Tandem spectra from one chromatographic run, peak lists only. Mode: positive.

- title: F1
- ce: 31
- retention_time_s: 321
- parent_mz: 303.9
# m/z, Rel. Int.
149.2, 6
163.1, 10
168.1, 7
173.2, 7
175.1, 9
183.3, 7
189.2, 11
199.1, 12
215.2, 8
217.5, 11
218.2, 16
227.4, 7
228.9, 20
232.7, 8
243.2, 10
244.1, 6
245.1, 14
247.2, 13
255.2, 10
256.5, 10
257.3, 29
259.0, 15
260.0, 10
261.1, 17
271.1, 66
272.0, 33
273.1, 12
275.1, 27
277.1, 11
285.2, 100
286.1, 27
286.8, 58
288.3, 21
290.3, 7
293.4, 6
294.1, 7
$$$$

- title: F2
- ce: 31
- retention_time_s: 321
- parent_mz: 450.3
# m/z, Rel. Int.
144.3, 2
145.1, 22
215.5, 3
216.3, 4
216.9, 13
288.4, 7
289.1, 38
337.3, 2
360.8, 10
432.4, 16
433.0, 100
$$$$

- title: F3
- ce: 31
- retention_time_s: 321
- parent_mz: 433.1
# m/z, Rel. Int.
163.4, 13
236.2, 12
259.4, 22
275.1, 16
288.9, 13
317.9, 13
319.5, 18
334.2, 21
343.4, 14
346.4, 14
357.9, 29
360.7, 29
368.9, 29
371.8, 38
372.9, 52
374.1, 30
375.4, 15
377.0, 13
378.2, 19
386.7, 13
387.4, 47
389.3, 26
390.7, 26
400.1, 52
401.1, 97
402.0, 34
404.2, 21
404.9, 44
410.2, 25
412.9, 35
414.3, 40
415.3, 100
416.3, 34
417.7, 18
418.7, 17
419.7, 21
$$$$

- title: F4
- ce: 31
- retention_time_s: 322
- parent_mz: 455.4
# m/z, Rel. Int.
146.5, 6
237.3, 20
293.4, 10
311.6, 51
354.6, 20
365.3, 12
383.4, 60
410.0, 13
416.9, 17
437.1, 82
438.0, 11
445.6, 7
455.4, 100
$$$$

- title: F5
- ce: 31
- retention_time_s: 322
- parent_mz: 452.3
# m/z, Rel. Int.
145.0, 9
146.0, 6
216.3, 4
216.9, 7
217.8, 4
289.0, 14
289.9, 24
290.9, 2
360.9, 3
361.9, 8
433.4, 20
434.1, 100
435.1, 10
$$$$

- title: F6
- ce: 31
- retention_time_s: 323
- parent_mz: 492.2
# m/z, Rel. Int.
232.2, 14
243.3, 8
253.9, 8
270.8, 11
288.4, 8
347.1, 10
353.0, 9
371.1, 12
381.1, 18
413.3, 8
416.3, 9
417.3, 15
419.4, 13
427.0, 48
429.3, 10
431.3, 27
432.2, 13
433.2, 21
436.3, 9
437.2, 10
439.1, 8
444.6, 22
445.2, 15
446.0, 17
455.5, 12
458.9, 62
460.1, 21
461.4, 20
462.4, 9
464.0, 13
473.2, 52
474.2, 100
475.1, 81
476.6, 15
479.1, 11
482.5, 36
$$$$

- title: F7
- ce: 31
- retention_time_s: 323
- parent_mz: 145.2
# m/z, Rel. Int.
85.1, 100
86.1, 8
99.2, 5
101.0, 9
103.2, 5
127.1, 69
$$$$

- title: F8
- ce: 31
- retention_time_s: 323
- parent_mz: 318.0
# m/z, Rel. Int.
163.1, 11
173.2, 10
175.2, 9
191.1, 11
201.2, 12
217.1, 10
218.6, 10
219.3, 12
221.2, 14
229.0, 15
235.0, 13
241.1, 11
243.2, 16
245.3, 9
246.9, 25
257.0, 31
259.2, 24
260.4, 15
261.2, 25
262.1, 13
263.3, 12
271.1, 47
273.1, 28
274.8, 26
275.5, 12
281.4, 11
285.0, 89
286.1, 14
287.1, 18
289.1, 44
290.1, 14
291.1, 23
299.2, 100
300.3, 58
301.3, 49
302.3, 16
$$$$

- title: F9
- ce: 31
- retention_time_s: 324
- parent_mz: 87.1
# m/z, Rel. Int.
55.1, 100
57.2, 10
69.1, 65
$$$$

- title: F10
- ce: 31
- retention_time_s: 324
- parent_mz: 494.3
# m/z, Rel. Int.
184.1, 34
476.3, 100
482.3, 3
$$$$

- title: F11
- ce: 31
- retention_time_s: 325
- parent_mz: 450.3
# m/z, Rel. Int.
144.9, 19
216.7, 14
288.9, 39
360.4, 2
361.1, 6
433.0, 100
$$$$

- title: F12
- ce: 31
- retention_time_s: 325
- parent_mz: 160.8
# m/z, Rel. Int.
87.2, 3
105.2, 2
114.1, 6
115.1, 4
117.1, 7
118.1, 7
119.1, 3
128.1, 15
129.1, 100
132.1, 2
133.1, 6
142.1, 7
143.1, 24
144.2, 4
$$$$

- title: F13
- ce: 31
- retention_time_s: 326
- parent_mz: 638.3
# m/z, Rel. Int.
199.2, 5
243.2, 2
259.2, 2
271.2, 3
287.2, 4
322.3, 2
347.1, 3
359.4, 2
375.4, 10
391.3, 8
419.4, 6
505.3, 2
513.5, 27
525.4, 8
553.5, 31
567.3, 5
576.2, 2
578.7, 2
581.3, 100
582.2, 11
605.3, 12
606.5, 3
607.5, 3
617.3, 2
618.7, 3
619.6, 13
620.5, 13
621.4, 5
624.1, 2
628.1, 4
636.6, 12
$$$$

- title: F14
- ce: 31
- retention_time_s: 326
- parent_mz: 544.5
# m/z, Rel. Int.
184.1, 28
526.3, 100
527.3, 3
$$$$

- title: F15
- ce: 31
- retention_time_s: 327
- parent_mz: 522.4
# m/z, Rel. Int.
184.1, 4
215.7, 2
216.8, 12
288.3, 7
289.0, 45
360.9, 12
391.2, 3
433.0, 10
461.2, 2
503.3, 13
504.4, 16
505.0, 100
$$$$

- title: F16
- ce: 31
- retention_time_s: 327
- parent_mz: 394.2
# m/z, Rel. Int.
163.2, 4
167.0, 6
175.2, 7
176.9, 5
185.3, 10
197.1, 10
201.3, 4
211.3, 5
225.0, 5
229.2, 4
235.1, 8
237.3, 5
239.2, 9
243.1, 4
257.3, 9
267.2, 53
279.0, 8
280.3, 4
285.3, 58
291.2, 5
305.2, 4
307.2, 7
308.3, 13
333.4, 5
349.1, 10
359.3, 11
361.3, 23
362.3, 9
364.7, 4
369.0, 4
371.3, 5
375.2, 18
376.2, 8
377.3, 100
384.7, 9
394.4, 7
$$$$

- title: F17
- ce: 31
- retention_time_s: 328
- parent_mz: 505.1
# m/z, Rel. Int.
257.1, 20
280.4, 19
281.1, 22
282.7, 31
298.1, 17
336.5, 15
337.5, 94
349.2, 26
364.6, 44
379.3, 22
393.9, 17
417.4, 21
437.2, 36
438.6, 17
443.9, 16
445.1, 100
446.3, 23
449.3, 27
459.3, 25
460.3, 36
461.7, 41
463.9, 17
468.4, 23
472.4, 49
473.4, 92
474.2, 41
475.2, 57
476.3, 52
477.3, 67
485.0, 63
486.2, 68
487.2, 100
488.5, 69
491.2, 41
503.6, 17
505.1, 55
$$$$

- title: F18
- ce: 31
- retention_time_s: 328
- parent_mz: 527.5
# m/z, Rel. Int.
273.4, 6
289.8, 21
291.1, 9
327.2, 6
332.1, 2
338.9, 8
345.6, 9
355.0, 2
365.2, 4
383.3, 4
396.2, 3
405.6, 3
428.2, 4
437.1, 4
440.4, 6
455.9, 3
464.6, 3
469.4, 2
480.8, 5
484.2, 6
495.4, 12
497.2, 4
509.0, 100
510.1, 19
516.4, 10
517.8, 3
527.6, 47
$$$$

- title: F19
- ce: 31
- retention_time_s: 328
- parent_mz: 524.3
# m/z, Rel. Int.
216.9, 7
217.9, 3
288.3, 3
289.1, 22
290.0, 19
360.7, 4
361.9, 9
432.9, 5
434.0, 8
506.0, 100
507.1, 9
$$$$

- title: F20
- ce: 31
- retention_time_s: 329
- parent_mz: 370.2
# m/z, Rel. Int.
243.2, 11
261.3, 43
335.3, 17
353.1, 100
$$$$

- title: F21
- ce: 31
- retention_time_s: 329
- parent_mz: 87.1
# m/z, Rel. Int.
55.1, 100
57.0, 11
69.1, 73
87.2, 3
$$$$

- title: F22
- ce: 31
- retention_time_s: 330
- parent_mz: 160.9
# m/z, Rel. Int.
114.2, 3
115.1, 2
117.1, 3
118.1, 4
128.3, 11
129.0, 100
133.1, 2
142.0, 5
143.1, 14
144.1, 4
$$$$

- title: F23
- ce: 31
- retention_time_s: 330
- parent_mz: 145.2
# m/z, Rel. Int.
85.1, 100
86.2, 6
99.1, 2
100.9, 2
103.2, 4
127.0, 50
$$$$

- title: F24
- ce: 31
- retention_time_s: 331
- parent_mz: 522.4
# m/z, Rel. Int.
184.1, 100
215.9, 2
216.8, 11
288.4, 6
289.0, 45
359.9, 2
360.9, 13
432.4, 3
433.1, 12
489.3, 3
504.4, 72
505.0, 93
$$$$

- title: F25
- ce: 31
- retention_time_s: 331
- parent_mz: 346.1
# m/z, Rel. Int.
285.0, 8
311.2, 25
313.0, 20
315.1, 3
327.2, 4
329.1, 100
$$$$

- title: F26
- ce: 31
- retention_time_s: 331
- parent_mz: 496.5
# m/z, Rel. Int.
184.1, 36
478.3, 100
479.3, 5
$$$$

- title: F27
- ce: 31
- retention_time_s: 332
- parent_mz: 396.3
# m/z, Rel. Int.
134.3, 5
135.1, 3
153.1, 13
203.4, 3
264.8, 7
269.2, 15
287.3, 43
323.3, 2
324.2, 3
361.2, 11
363.3, 5
364.1, 2
377.3, 8
379.2, 100
$$$$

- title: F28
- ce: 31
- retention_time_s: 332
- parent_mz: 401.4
# m/z, Rel. Int.
138.0, 11
191.1, 6
208.2, 7
243.0, 17
245.5, 6
261.1, 12
276.1, 7
277.2, 7
281.1, 11
282.5, 35
285.5, 9
288.2, 7
289.6, 7
299.1, 7
309.1, 23
311.4, 13
316.3, 41
335.1, 9
338.2, 10
341.4, 8
344.2, 8
354.3, 6
355.2, 16
356.1, 9
358.2, 9
365.4, 8
368.7, 15
369.4, 24
372.9, 15
381.8, 8
383.1, 91
384.1, 100
384.8, 15
385.9, 7
387.3, 6
392.6, 91
$$$$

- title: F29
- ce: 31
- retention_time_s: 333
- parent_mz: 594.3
# m/z, Rel. Int.
216.7, 13
288.9, 61
360.2, 2
361.0, 21
432.1, 3
432.9, 19
504.2, 3
505.1, 12
577.0, 100
$$$$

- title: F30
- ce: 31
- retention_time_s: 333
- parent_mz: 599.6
# m/z, Rel. Int.
161.4, 4
188.2, 6
218.8, 3
256.6, 4
273.6, 5
286.9, 6
291.2, 9
293.2, 4
325.6, 17
356.4, 10
361.8, 13
362.7, 5
368.6, 5
409.7, 11
412.3, 5
434.5, 5
435.8, 6
507.4, 4
508.0, 8
508.9, 8
520.1, 4
524.7, 5
525.7, 4
528.5, 9
545.5, 7
553.1, 6
555.0, 21
556.2, 9
557.1, 4
567.3, 5
568.7, 11
572.1, 9
578.0, 15
581.1, 100
582.1, 23
599.6, 35
$$$$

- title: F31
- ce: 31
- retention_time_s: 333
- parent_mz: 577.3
# m/z, Rel. Int.
253.2, 36
264.9, 17
313.2, 55
322.4, 21
334.1, 18
356.4, 17
377.4, 20
393.1, 25
395.1, 22
401.2, 18
411.8, 38
420.6, 24
425.1, 18
428.2, 16
450.7, 17
476.5, 36
500.5, 16
515.2, 36
516.3, 16
517.4, 22
520.2, 38
521.5, 46
524.8, 20
527.6, 17
530.3, 23
531.3, 29
532.1, 20
534.8, 28
544.4, 97
545.2, 100
558.8, 50
559.6, 98
563.2, 27
566.8, 21
568.2, 21
577.6, 18
$$$$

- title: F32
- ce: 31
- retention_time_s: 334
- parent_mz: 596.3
# m/z, Rel. Int.
215.9, 3
216.8, 10
217.8, 3
288.3, 6
289.0, 49
289.9, 22
359.8, 2
360.9, 20
362.0, 11
432.2, 4
433.0, 16
433.9, 9
504.1, 3
505.0, 12
506.0, 11
576.3, 10
577.1, 75
578.1, 100
$$$$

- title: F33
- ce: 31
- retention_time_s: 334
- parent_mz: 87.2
# m/z, Rel. Int.
55.1, 100
56.1, 2
57.2, 12
69.2, 60
87.1, 2
$$$$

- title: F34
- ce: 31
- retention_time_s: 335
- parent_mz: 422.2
# m/z, Rel. Int.
177.2, 5
211.0, 8
215.1, 6
277.3, 5
295.3, 21
299.2, 7
303.3, 8
308.8, 7
313.4, 24
321.2, 6
347.1, 11
349.2, 9
353.2, 6
361.1, 14
362.1, 6
363.3, 6
365.2, 5
371.4, 8
375.3, 9
376.9, 17
378.1, 6
379.3, 9
384.9, 10
387.3, 6
389.3, 44
390.4, 28
391.3, 16
393.5, 10
394.4, 8
403.3, 47
404.7, 43
405.4, 100
406.7, 9
412.2, 5
413.3, 6
417.0, 7
$$$$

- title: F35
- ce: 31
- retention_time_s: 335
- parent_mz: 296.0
# m/z, Rel. Int.
123.1, 3
137.2, 3
151.1, 2
165.1, 4
179.2, 2
183.1, 3
209.1, 2
232.9, 6
243.2, 7
261.3, 12
263.2, 5
267.1, 2
277.1, 5
279.2, 100
$$$$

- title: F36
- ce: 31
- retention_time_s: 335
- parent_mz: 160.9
# m/z, Rel. Int.
114.1, 2
117.1, 4
118.1, 4
119.2, 2
128.2, 10
129.0, 100
132.2, 2
133.2, 3
142.2, 6
143.1, 14
144.0, 2
$$$$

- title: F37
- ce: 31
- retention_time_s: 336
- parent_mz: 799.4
# m/z, Rel. Int.
503.4, 2
537.3, 4
549.1, 3
589.4, 2
639.2, 3
652.6, 4
679.6, 3
684.1, 2
707.2, 2
709.2, 3
710.1, 2
712.3, 2
722.6, 4
725.6, 2
727.1, 4
731.3, 3
735.4, 5
737.7, 12
738.5, 37
739.6, 12
740.4, 3
749.3, 4
751.1, 3
752.1, 5
753.5, 7
762.8, 2
763.7, 4
765.5, 5
766.5, 7
767.7, 7
768.6, 5
779.6, 4
780.9, 21
781.5, 100
782.9, 2
785.2, 3
$$$$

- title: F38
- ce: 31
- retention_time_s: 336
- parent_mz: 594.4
# m/z, Rel. Int.
216.7, 8
288.8, 52
309.5, 6
359.9, 2
360.9, 18
431.8, 3
432.9, 17
503.6, 2
504.4, 3
505.1, 10
559.3, 2
561.4, 13
562.4, 3
575.6, 4
577.0, 100
$$$$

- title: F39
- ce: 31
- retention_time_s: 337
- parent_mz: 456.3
# m/z, Rel. Int.
423.2, 3
437.3, 2
438.6, 9
439.2, 100
$$$$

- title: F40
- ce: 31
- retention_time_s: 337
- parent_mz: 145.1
# m/z, Rel. Int.
85.1, 100
86.1, 6
99.1, 3
101.0, 2
103.1, 5
126.4, 4
127.1, 45
$$$$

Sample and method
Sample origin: Rattus norvegicus
Instrument: Thermo Q Exactive Orbitrap
Sample: method: positive mode, reversed phase C18-PFP; material: brain tissue; chromatography: Reversed phase; ACE Excel 2 C18-PFP (100 x 2.1mm, 2um)
Dataset: Cocaine administration and withdrawal
